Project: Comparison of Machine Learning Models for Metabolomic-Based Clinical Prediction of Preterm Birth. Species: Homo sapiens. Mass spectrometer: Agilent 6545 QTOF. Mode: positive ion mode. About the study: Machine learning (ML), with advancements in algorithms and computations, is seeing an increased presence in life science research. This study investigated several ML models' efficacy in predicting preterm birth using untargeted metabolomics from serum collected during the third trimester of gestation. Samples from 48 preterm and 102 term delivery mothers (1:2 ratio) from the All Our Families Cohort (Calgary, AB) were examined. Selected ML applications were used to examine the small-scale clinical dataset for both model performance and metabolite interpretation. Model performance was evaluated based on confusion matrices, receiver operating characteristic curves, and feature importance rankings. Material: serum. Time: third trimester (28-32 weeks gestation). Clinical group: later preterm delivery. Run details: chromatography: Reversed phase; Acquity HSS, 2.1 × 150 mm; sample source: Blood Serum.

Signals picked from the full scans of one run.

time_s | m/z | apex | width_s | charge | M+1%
442 | 216.097 | 3.9e2 | 3 | - | -
442 | 210.080 | 3.6e2 | 2 | - | -
443 | 169.053 | 4.9e2 | 2 | - | -
443 | 311.182 | 3.3e2 | 5 | - | -
443 | 296.255 | 1.2e3 | 3 | - | -
443 | 124.087 | 4.2e2 | 8 | - | -
443 | 158.154 | 4.2e2 | 3 | - | -
443 | 112.956 | 4.0e2 | 20 | - | -
444 | 205.143 | 3.8e2 | 2 | - | -
444 | 267.156 | 2.7e2 | 2 | - | -
445 | 261.144 | 3.3e2 | 2 | - | -
445 | 103.955 | 2.5e2 | 3 | - | -
445 | 237.109 | 6.6e2 | 4 | - | -
445 | 490.055 | 5.1e2 | 6 | - | -
445 | 460.294 | 4.1e2 | 3 | - | -
445 | 307.100 | 3.7e2 | 3 | - | -
445 | 251.161 | 3.6e2 | 3 | - | -
445 | 191.997 | 3.2e2 | 2 | - | -
446 | 405.078 | 9.7e2 | 5 | - | -
446 | 246.118 | 9.6e2 | 3 | - | -
446 | 109.101 | 9.2e2 | 5 | - | -
446 | 175.080 | 8.6e2 | 6 | - | -
446 | 247.122 | 7.5e2 | 2 | - | -
446 | 275.116 | 7.1e2 | 3 | - | -
446 | 313.096 | 6.5e2 | 5 | - | -
446 | 240.128 | 6.3e2 | 4 | - | -
446 | 366.181 | 5.3e2 | 2 | - | -
446 | 369.187 | 4.4e2 | 7 | - | -
446 | 156.051 | 4.1e2 | 4 | - | -
446 | 512.203 | 3.6e2 | 3 | - | -
446 | 243.941 | 3.6e2 | 10 | - | -
446 | 86.518 | 3.4e2 | 5 | - | -
446 | 287.132 | 3.0e2 | 3 | - | -
446 | 188.000 | 1.4e3 | 4 | - | -
446 | 230.247 | 1.2e3 | 4 | - | -
446 | 230.143 | 1.0e3 | 3 | - | -
446 | 371.097 | 9.7e2 | 4 | - | -
446 | 190.001 | 7.6e2 | 4 | - | -
446 | 112.991 | 7.2e2 | 4 | - | -
446 | 129.057 | 6.0e2 | 6 | - | -
446 | 257.106 | 5.5e2 | 4 | - | -
446 | 461.267 | 5.3e2 | 3 | - | -
446 | 481.273 | 4.8e2 | 2 | - | -
446 | 183.069 | 4.5e2 | 3 | - | -
446 | 373.663 | 4.1e2 | 2 | - | -
446 | 57.070 | 1.4e3 | 5 | - | -
446 | 299.145 | 4.4e2 | 4 | - | -
446 | 288.289 | 3.9e2 | 2 | - | -
446 | 307.151 | 3.8e2 | 3 | - | -
446 | 141.582 | 2.7e2 | 2 | - | -
447 | 388.088 | 9.0e2 | 5 | - | -
447 | 279.156 | 6.0e2 | 7 | - | -
447 | 364.116 | 5.3e2 | 3 | - | -
447 | 98.976 | 4.1e2 | 4 | - | -
447 | 349.156 | 3.7e2 | 3 | - | -
447 | 367.171 | 3.5e2 | 6 | - | -
447 | 304.149 | 3.4e2 | 3 | - | -
447 | 293.172 | 7.0e2 | 9 | - | -
447 | 319.081 | 6.1e2 | 4 | - | -
447 | 325.092 | 5.1e2 | 4 | - | -
447 | 309.166 | 4.1e2 | 6 | - | -
447 | 245.114 | 8.5e2 | 3 | - | -
447 | 385.182 | 4.3e2 | 8 | - | -
447 | 299.181 | 2.6e2 | 2 | - | -
448 | 343.208 | 3.3e2 | 5 | - | -
448 | 290.268 | 1.3e3 | 4 | - | -
448 | 359.203 | 3.1e2 | 5 | - | -
448 | 124.964 | 3.1e2 | 3 | - | -
448 | 305.911 | 3.0e2 | 5 | - | -
449 | 313.197 | 7.0e2 | 7 | - | -
449 | 277.921 | 3.0e2 | 16 | - | -
449 | 249.146 | 6.1e2 | 10 | - | -
449 | 293.135 | 4.7e2 | 8 | - | -
449 | 315.177 | 4.3e2 | 4 | - | -
450 | 264.164 | 3.5e2 | 4 | - | -
450 | 184.986 | 3.2e2 | 4 | - | -
451 | 237.146 | 9.3e2 | 5 | - | -
451 | 64.016 | 2.8e2 | 2 | - | -
451 | 311.145 | 2.8e2 | 5 | - | -
451 | 247.130 | 4.7e2 | 5 | - | -
452 | 211.130 | 7.0e2 | 4 | - | -
452 | 943.988 | 3.2e2 | 6 | - | -
452 | 277.140 | 3.2e2 | 3 | - | -
452 | 506.305 | 5.3e2 | 10 | 2 | 77
452 | 528.318 | 5.0e2 | 10 | - | -
452 | 550.330 | 3.6e2 | 9 | - | -
452 | 103.955 | 3.0e2 | 5 | - | -
453 | 440.266 | 8.4e2 | 9 | - | -
453 | 337.161 | 3.5e2 | 2 | - | -
453 | 418.252 | 7.0e2 | 10 | - | -
453 | 396.239 | 6.4e2 | 7 | - | -
453 | 288.920 | 3.3e2 | 9 | - | -
453 | 106.005 | 3.3e2 | 7 | - | -
453 | 528.820 | 3.2e2 | 3 | - | -
453 | 110.009 | 3.0e2 | 8 | - | -
453 | 220.935 | 2.6e2 | 2 | - | -
454 | 407.203 | 1.4e3 | 4 | - | -
454 | 374.226 | 3.5e2 | 7 | - | -
454 | 484.793 | 3.4e2 | 6 | - | -
454 | 462.279 | 7.7e2 | 11 | 2 | 52
